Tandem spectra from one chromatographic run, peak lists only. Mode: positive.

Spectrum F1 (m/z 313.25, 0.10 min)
85.04 : 0.31
91.14 : 0.03
103.07 : 0.04
149.17 : 0.04
173.54 : 0.04
175.07 : 0.42
193.10 : 0.48
203.10 : 0.11
211.13 : 0.10
221.12 : 0.33
231.12 : 0.38
239.15 : 0.09
249.15 : 1.00
250.13 : 0.06
250.15 : 0.04
267.18 : 0.20
268.16 : 0.04
273.17 : 0.04

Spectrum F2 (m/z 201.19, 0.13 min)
73.01 : 0.06
114.08 : 0.11
116.09 : 0.18
132.10 : 1.00
133.09 : 0.05
134.12 : 0.08
150.13 : 0.52
155.14 : 0.03
156.13 : 0.08
160.13 : 0.19
173.17 : 0.07
178.13 : 0.07
178.16 : 0.22

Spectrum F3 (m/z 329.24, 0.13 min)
99.08 : 0.04
191.06 : 0.11
209.09 : 0.59
219.08 : 0.05
227.12 : 0.22
237.11 : 0.33
247.11 : 0.22
255.14 : 0.08
265.14 : 1.00
266.14 : 0.06
283.16 : 0.13

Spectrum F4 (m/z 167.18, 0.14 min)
57.02 : 0.09
57.09 : 0.04
79.13 : 0.05
85.04 : 1.00
93.16 : 0.06
103.06 : 0.04
103.07 : 0.23
107.19 : 0.04
121.10 : 0.11
121.22 : 0.03
126.11 : 0.06
139.21 : 0.03
144.14 : 0.05
149.17 : 0.06
167.24 : 0.05
167.27 : 0.05

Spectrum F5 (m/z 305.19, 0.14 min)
107.19 : 0.03
141.53 : 0.03
146.02 : 0.10
161.26 : 0.04
164.05 : 0.43
171.29 : 0.03
173.54 : 0.11
174.04 : 0.44
174.27 : 0.03
182.08 : 0.04
191.06 : 0.06
192.07 : 0.48
198.09 : 0.04
201.33 : 0.03
208.09 : 0.04
209.09 : 0.21
215.11 : 0.05
224.09 : 0.05
227.12 : 0.10
236.10 : 0.64
237.11 : 0.09
241.11 : 0.08
245.40 : 0.05
254.13 : 1.00
259.14 : 0.06
259.39 : 0.03
264.13 : 0.11
264.46 : 0.05
265.14 : 0.20
273.46 : 0.08
277.17 : 0.26
282.15 : 0.11
282.18 : 0.04
305.44 : 0.04
305.46 : 0.05
305.48 : 0.05

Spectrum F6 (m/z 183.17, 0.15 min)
57.02 : 0.04
85.04 : 1.00
103.07 : 0.21
107.19 : 0.03
117.09 : 0.15
118.10 : 0.28
121.08 : 0.10
121.10 : 0.08
125.18 : 0.04
126.11 : 0.05
134.15 : 0.04
144.14 : 0.12
162.17 : 0.07
173.54 : 0.04

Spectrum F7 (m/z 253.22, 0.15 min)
95.18 : 0.05
114.08 : 0.04
126.14 : 0.07
132.11 : 0.41
150.13 : 0.08
153.05 : 0.03
171.08 : 0.21
173.54 : 0.05
185.11 : 0.05
186.12 : 0.04
189.11 : 0.15
193.28 : 0.03
194.12 : 0.46
212.13 : 0.06
212.15 : 1.00
230.16 : 0.08
230.18 : 0.26
253.39 : 0.05

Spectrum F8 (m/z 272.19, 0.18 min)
57.98 : 0.05
61.60 : 0.05
66.35 : 0.05
66.80 : 0.05
67.31 : 0.06
69.14 : 0.05
85.04 : 0.91
103.07 : 0.15
119.69 : 0.06
140.24 : 0.05
149.49 : 0.05
158.99 : 0.05
164.54 : 0.05
173.54 : 0.19
175.07 : 0.28
183.11 : 0.07
193.10 : 1.00
193.65 : 0.06
209.88 : 0.05
211.13 : 0.79
212.84 : 0.05
221.10 : 0.07
221.12 : 0.40
225.59 : 0.06
231.12 : 0.07
239.15 : 0.42
249.15 : 0.49
254.84 : 0.06
255.37 : 0.08
267.18 : 0.52

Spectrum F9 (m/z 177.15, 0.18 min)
55.99 : 0.62
64.84 : 0.05
73.01 : 0.10
80.67 : 0.05
81.15 : 0.06
90.03 : 0.06
91.04 : 0.14
91.14 : 0.06
91.18 : 0.05
93.16 : 0.09
97.06 : 0.24
105.09 : 0.08
107.19 : 0.09
108.06 : 0.09
113.09 : 0.07
114.32 : 0.06
115.09 : 0.70
118.08 : 0.05
118.13 : 0.05
119.06 : 0.07
121.15 : 0.14
121.22 : 0.13
129.08 : 0.06
131.22 : 0.07
133.11 : 0.12
136.08 : 0.20
136.16 : 0.11
149.17 : 1.00
159.12 : 0.05
173.54 : 0.13
177.15 : 0.23
177.23 : 0.13
177.27 : 0.20
177.28 : 0.06
177.30 : 0.12
177.34 : 0.09

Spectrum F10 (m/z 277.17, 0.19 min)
111.98 : 0.04
114.08 : 0.05
119.20 : 0.04
164.05 : 0.34
173.54 : 0.07
174.04 : 0.17
182.08 : 0.22
187.09 : 0.04
189.11 : 0.04
192.07 : 0.65
194.12 : 0.06
195.12 : 0.05
196.07 : 0.04
198.09 : 0.04
210.10 : 0.10
212.15 : 0.14
213.15 : 0.08
214.10 : 0.06
215.11 : 0.10
216.12 : 0.07
217.34 : 0.06
224.09 : 0.03
242.12 : 0.06
245.10 : 0.04
254.13 : 1.00
273.13 : 0.04
277.17 : 0.28
277.42 : 0.06
277.45 : 0.05
277.49 : 0.03

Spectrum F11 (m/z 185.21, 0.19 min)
57.02 : 0.04
79.13 : 0.03
85.04 : 1.00
93.16 : 0.03
99.06 : 0.05
100.07 : 0.03
103.07 : 0.20
107.19 : 0.04
114.08 : 0.03
116.12 : 0.03
117.09 : 0.13
118.10 : 0.22
121.08 : 0.08
121.10 : 0.09
126.11 : 0.06
144.14 : 0.12
162.17 : 0.09

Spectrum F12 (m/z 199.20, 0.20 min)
55.11 : 0.13
55.99 : 0.07
69.14 : 0.08
71.01 : 0.04
74.17 : 0.65
76.08 : 0.04
79.13 : 0.09
83.17 : 0.08
93.16 : 0.19
94.90 : 0.04
97.06 : 0.05
100.17 : 0.18
107.10 : 0.06
111.19 : 0.10
112.08 : 0.09
114.10 : 0.44
115.09 : 0.08
116.08 : 0.14
117.08 : 0.06
117.08 : 0.05
118.89 : 0.04
121.18 : 0.08
121.22 : 0.10
125.13 : 0.08
130.11 : 1.00
135.11 : 0.04
139.21 : 0.27
148.14 : 0.24
158.13 : 0.26
158.15 : 0.12
158.31 : 0.22
167.24 : 0.10
173.55 : 0.08
176.16 : 0.07
181.27 : 0.08
199.38 : 0.24

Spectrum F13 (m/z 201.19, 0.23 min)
60.10 : 0.03
73.01 : 0.05
114.08 : 0.08
116.09 : 0.17
132.10 : 1.00
133.09 : 0.03
134.12 : 0.07
150.13 : 0.54
155.14 : 0.04
156.13 : 0.05
160.13 : 0.19
173.17 : 0.10
178.13 : 0.04
178.16 : 0.21

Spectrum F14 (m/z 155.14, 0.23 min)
73.01 : 0.77
91.04 : 0.66
109.07 : 0.08
114.08 : 1.00
132.10 : 0.25

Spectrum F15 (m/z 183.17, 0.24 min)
57.00 : 0.13
73.01 : 0.20
91.04 : 0.11
114.08 : 1.00
119.09 : 0.10
132.11 : 0.49
142.10 : 0.11
142.12 : 0.03
155.14 : 0.08
160.13 : 0.18

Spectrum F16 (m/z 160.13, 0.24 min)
57.00 : 0.20
60.10 : 0.09
71.03 : 0.05
73.01 : 0.19
91.04 : 0.12
114.08 : 0.35
116.09 : 0.26
132.11 : 1.00
134.12 : 0.04
150.13 : 0.20
155.14 : 0.03

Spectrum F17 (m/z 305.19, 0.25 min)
164.05 : 0.21
173.54 : 0.07
174.04 : 0.15
182.08 : 0.12
192.07 : 0.36
209.09 : 0.04
210.10 : 0.05
214.10 : 0.04
215.11 : 0.05
227.12 : 0.24
242.12 : 0.04
254.13 : 1.00
255.14 : 0.06
259.14 : 0.10
265.13 : 0.06
273.46 : 0.04
277.17 : 0.19
282.15 : 0.11
283.16 : 0.16
305.48 : 0.04
305.51 : 0.04

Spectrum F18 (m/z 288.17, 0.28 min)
173.54 : 0.04
181.07 : 0.06
209.09 : 0.19
227.12 : 1.00
229.17 : 0.04
237.11 : 0.07
250.16 : 0.08
255.14 : 0.30
265.14 : 0.13
283.16 : 0.33

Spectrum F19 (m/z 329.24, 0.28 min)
99.08 : 0.04
173.03 : 0.03
191.06 : 0.14
209.09 : 0.65
219.08 : 0.05
227.12 : 0.22
237.11 : 0.33
247.11 : 0.25
255.14 : 0.09
265.14 : 1.00
266.14 : 0.06
283.16 : 0.15
288.17 : 0.03

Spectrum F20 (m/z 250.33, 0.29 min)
59.05 : 0.05
62.92 : 0.06
64.07 : 0.05
77.17 : 0.06
85.09 : 0.06
92.38 : 0.05
99.08 : 0.06
105.14 : 0.27
124.10 : 0.39
150.09 : 0.06
168.12 : 0.11
168.13 : 0.12
173.54 : 0.27
176.24 : 0.05
177.25 : 0.10
186.16 : 0.29
187.11 : 0.07
190.16 : 0.05
190.31 : 0.06
203.27 : 0.11
204.28 : 0.32
210.15 : 0.15
227.15 : 0.06
227.18 : 0.06
228.18 : 0.15
232.31 : 1.00
250.33 : 0.39
250.39 : 0.09
250.43 : 0.08

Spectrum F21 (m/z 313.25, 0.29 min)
85.04 : 0.34
91.14 : 0.08
103.07 : 0.04
149.17 : 0.04
173.54 : 0.05
175.07 : 0.37
193.10 : 0.43
203.10 : 0.10
211.13 : 0.11
221.12 : 0.32
231.12 : 0.36
239.15 : 0.08
249.15 : 1.00
250.13 : 0.06
250.15 : 0.04
267.18 : 0.22
268.16 : 0.05
273.17 : 0.06
291.20 : 0.04

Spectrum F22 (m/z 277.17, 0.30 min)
91.14 : 0.03
93.16 : 0.03
111.98 : 0.06
114.08 : 0.04
119.20 : 0.04
164.05 : 0.42
171.08 : 0.04
173.54 : 0.05
173.55 : 0.06
174.04 : 0.18
182.08 : 0.27
189.11 : 0.06
189.28 : 0.03
192.07 : 0.63
194.12 : 0.07
195.12 : 0.06
196.07 : 0.04
203.31 : 0.04
210.10 : 0.08
212.15 : 0.16
213.15 : 0.09
214.10 : 0.08
215.11 : 0.12
216.11 : 0.04
217.34 : 0.05
224.09 : 0.06
242.12 : 0.07
245.10 : 0.03
254.13 : 1.00
277.17 : 0.28
277.42 : 0.06
277.45 : 0.04
277.49 : 0.03

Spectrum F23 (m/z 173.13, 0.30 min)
67.12 : 0.06
71.03 : 0.10
73.01 : 0.24
81.15 : 0.03
89.06 : 0.03
90.99 : 0.16
91.04 : 0.11
109.02 : 0.03
109.21 : 0.05
114.08 : 0.36
132.06 : 0.13
132.10 : 1.00
150.09 : 0.12
150.13 : 0.23
155.14 : 0.21
173.17 : 0.14
173.25 : 0.04
173.27 : 0.05

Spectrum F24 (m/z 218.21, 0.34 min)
55.99 : 0.22
91.04 : 0.06
97.06 : 0.07
105.09 : 0.12
115.09 : 0.96
123.20 : 0.07
129.08 : 0.07
132.11 : 0.05
133.11 : 0.15
136.08 : 0.09
138.12 : 0.09
147.11 : 0.04
149.12 : 0.06
151.23 : 0.07
154.09 : 0.04
154.11 : 0.07
167.15 : 0.11
173.54 : 0.05
177.15 : 1.00
183.28 : 0.04
195.18 : 0.75
208.22 : 0.08
218.21 : 0.11
218.37 : 0.04

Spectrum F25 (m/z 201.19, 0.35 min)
60.10 : 0.03
73.01 : 0.05
114.08 : 0.07
116.09 : 0.17
123.20 : 0.03
132.11 : 1.00
134.12 : 0.08
150.13 : 0.57
155.14 : 0.04
156.13 : 0.04
160.13 : 0.20
173.17 : 0.09
178.16 : 0.24

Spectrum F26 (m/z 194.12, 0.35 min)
58.12 : 0.10
71.01 : 0.40
71.03 : 0.08
89.04 : 0.26
89.06 : 0.04
107.16 : 0.05
112.08 : 1.00
130.11 : 0.29
130.15 : 0.03
135.18 : 0.41
149.21 : 0.03
153.15 : 0.04
171.08 : 0.12
173.54 : 0.03
189.11 : 0.09
194.12 : 0.10
194.27 : 0.03
194.31 : 0.43

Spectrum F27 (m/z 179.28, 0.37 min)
55.99 : 0.49
57.02 : 0.04
81.15 : 0.15
91.14 : 0.14
95.18 : 0.08
105.17 : 0.19
110.08 : 0.06
115.09 : 0.87
119.20 : 0.18
123.20 : 0.07
128.11 : 0.16
133.09 : 0.09
133.23 : 0.24
137.23 : 0.14
138.12 : 0.19
138.17 : 0.11
146.13 : 0.07
150.13 : 0.05
150.92 : 0.04
151.26 : 0.19
156.13 : 0.21
161.22 : 0.13
161.26 : 0.13
161.29 : 0.07
173.54 : 0.12
179.24 : 1.00
179.28 : 0.40
179.32 : 0.11

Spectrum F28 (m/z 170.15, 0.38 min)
55.11 : 0.03
55.99 : 0.28
92.14 : 0.04
93.15 : 0.08
97.06 : 0.06
115.09 : 1.00
129.08 : 0.43
138.12 : 0.10
147.11 : 0.23
147.13 : 0.04
170.26 : 0.21
170.29 : 0.05

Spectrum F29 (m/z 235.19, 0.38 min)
114.08 : 0.17
132.10 : 0.03
171.08 : 0.36
175.25 : 0.03
189.11 : 0.30
194.12 : 1.00
212.15 : 0.24
235.37 : 0.03
235.40 : 0.03

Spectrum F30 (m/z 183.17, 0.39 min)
57.00 : 0.14
73.01 : 0.21
91.04 : 0.10
114.08 : 1.00
119.09 : 0.11
123.20 : 0.05
132.11 : 0.55
142.10 : 0.11
142.12 : 0.03
155.14 : 0.08
160.13 : 0.18

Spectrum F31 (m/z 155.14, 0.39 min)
73.01 : 0.88
91.04 : 0.65
109.07 : 0.08
114.08 : 1.00
132.10 : 0.25
155.31 : 0.03

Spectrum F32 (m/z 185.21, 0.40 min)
55.11 : 0.05
57.02 : 0.06
79.13 : 0.04
85.04 : 1.00
93.16 : 0.05
97.16 : 0.05
103.07 : 0.22
107.19 : 0.06
111.15 : 0.04
116.12 : 0.03
117.09 : 0.15
118.10 : 0.21
121.08 : 0.08
121.10 : 0.10
121.22 : 0.04
125.18 : 0.07
126.11 : 0.07
134.15 : 0.04
144.14 : 0.14
162.17 : 0.14
167.27 : 0.04
173.54 : 0.04
180.20 : 0.04

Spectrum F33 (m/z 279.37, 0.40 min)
57.13 : 0.03
95.18 : 0.03
107.19 : 0.01
109.17 : 0.01
109.21 : 0.01
118.08 : 0.02
149.17 : 0.16
159.24 : 0.01
161.26 : 0.01
172.09 : 0.03
173.55 : 0.01
177.27 : 0.02
198.12 : 0.01
201.25 : 0.10
216.13 : 0.04
216.15 : 0.05
219.27 : 0.36
219.32 : 0.01
219.35 : 0.02
247.38 : 0.02
256.13 : 0.02
279.37 : 1.00
279.44 : 0.02
279.47 : 0.02
279.51 : 0.02

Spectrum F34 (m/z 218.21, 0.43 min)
55.99 : 0.23
60.10 : 0.04
91.04 : 0.05
97.06 : 0.06
105.09 : 0.10
114.08 : 0.03
115.09 : 1.00
123.20 : 0.08
129.08 : 0.07
132.10 : 0.04
133.11 : 0.16
136.08 : 0.12
138.12 : 0.09
147.11 : 0.03
149.12 : 0.08
151.23 : 0.10
154.09 : 0.04
154.11 : 0.10
159.12 : 0.03
167.15 : 0.13
173.54 : 0.05
177.15 : 0.97
183.28 : 0.05
195.18 : 0.72
208.22 : 0.08
218.21 : 0.10

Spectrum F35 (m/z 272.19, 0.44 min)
56.15 : 0.06
58.95 : 0.05
82.78 : 0.06
85.04 : 0.94
87.34 : 0.06
95.18 : 0.06
99.05 : 0.05
99.82 : 0.06
103.07 : 0.15
104.47 : 0.06
121.10 : 0.07
137.17 : 0.05
167.27 : 0.06
171.32 : 0.06
173.49 : 0.06
173.54 : 0.11
173.55 : 0.19
175.07 : 0.30
181.30 : 0.05
193.10 : 1.00
195.10 : 0.07
195.29 : 0.07
209.09 : 0.05
211.13 : 0.73
221.10 : 0.15
221.12 : 0.31
226.27 : 0.06
227.12 : 0.07
231.12 : 0.07
234.17 : 0.08
237.35 : 0.08
239.15 : 0.29
249.15 : 0.35
255.38 : 0.09
267.18 : 0.40
270.02 : 0.06

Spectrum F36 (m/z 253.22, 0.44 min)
69.14 : 0.04
81.15 : 0.05
95.18 : 0.05
105.17 : 0.04
121.22 : 0.03
126.14 : 0.07
132.11 : 0.47
133.23 : 0.03
147.23 : 0.03
147.26 : 0.03
150.13 : 0.12
171.08 : 0.20
173.54 : 0.05
185.11 : 0.05
186.12 : 0.04
189.11 : 0.16
193.28 : 0.04
193.31 : 0.04
194.12 : 0.51
197.31 : 0.04
212.13 : 0.04
212.15 : 1.00
221.34 : 0.04
230.16 : 0.08
230.18 : 0.30
235.37 : 0.03
253.36 : 0.04
253.43 : 0.04

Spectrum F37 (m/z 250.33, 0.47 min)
66.21 : 0.04
66.35 : 0.04
72.00 : 0.04
85.04 : 0.06
96.78 : 0.04
105.14 : 0.18
116.16 : 0.04
124.10 : 0.28
130.89 : 0.04
151.55 : 0.04
157.24 : 0.04
168.12 : 0.09
168.13 : 0.16
173.54 : 0.15
177.24 : 0.05
178.02 : 0.04
180.07 : 0.04
186.16 : 0.29
186.96 : 0.04
187.66 : 0.04
191.18 : 0.04
203.27 : 0.09
204.22 : 0.05
204.28 : 0.31
210.15 : 0.09
227.18 : 0.09
228.09 : 0.04
228.18 : 0.11
232.31 : 1.00
250.33 : 0.24
250.39 : 0.08
250.43 : 0.08

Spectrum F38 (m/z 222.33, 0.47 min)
55.00 : 0.05
56.00 : 0.03
58.12 : 0.23
71.01 : 0.07
91.14 : 0.17
95.18 : 0.03
96.07 : 0.09
97.07 : 0.05
107.19 : 0.04
112.08 : 1.00
113.08 : 0.09
119.17 : 0.19
130.11 : 0.13
135.18 : 0.19
135.25 : 0.03
136.10 : 0.03
140.10 : 0.46
141.10 : 0.14
158.13 : 0.23
159.13 : 0.06
163.20 : 0.11
163.27 : 0.04
173.55 : 0.03
178.30 : 0.19
181.30 : 0.44
222.33 : 0.48
222.37 : 0.09
222.40 : 0.04

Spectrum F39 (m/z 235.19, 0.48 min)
95.18 : 0.04
105.17 : 0.04
114.08 : 0.16
132.11 : 0.08
133.23 : 0.03
171.08 : 0.13
173.55 : 0.04
175.25 : 0.04
175.29 : 0.04
189.11 : 0.70
194.12 : 0.57
207.14 : 0.03
208.22 : 0.04
212.15 : 1.00
235.19 : 0.10
235.33 : 0.04
235.37 : 0.06
235.40 : 0.08

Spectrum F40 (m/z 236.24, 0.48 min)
55.99 : 0.08
87.06 : 0.04
91.04 : 0.04
93.16 : 0.03
97.06 : 0.16
110.07 : 0.05
114.08 : 0.04
115.09 : 0.55
129.08 : 0.07
131.10 : 0.15
132.11 : 0.10
133.11 : 0.18
136.08 : 0.06
138.12 : 0.03
138.20 : 0.04
149.12 : 0.63
167.15 : 0.39
171.08 : 0.05
172.08 : 0.04
172.16 : 0.04
173.12 : 0.04
173.54 : 0.06
176.28 : 0.03
177.15 : 0.72
189.11 : 0.07
190.19 : 1.00
194.12 : 0.12
195.12 : 0.08
195.18 : 0.09
195.28 : 0.13
195.29 : 0.05
208.22 : 0.94
218.21 : 0.11
236.24 : 0.08
236.36 : 0.05
236.40 : 0.08

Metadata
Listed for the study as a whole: Synechococcus, environmental samples
Acquired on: Orbitrap ID-X
Extract: PPL solid-phase extraction
Method: Orbitrap ID-X, positive mode, MS2
Dataset: DOM Interlab-LCMS 2021 - lab13
Keywords: DOM, Interlab study
Accession: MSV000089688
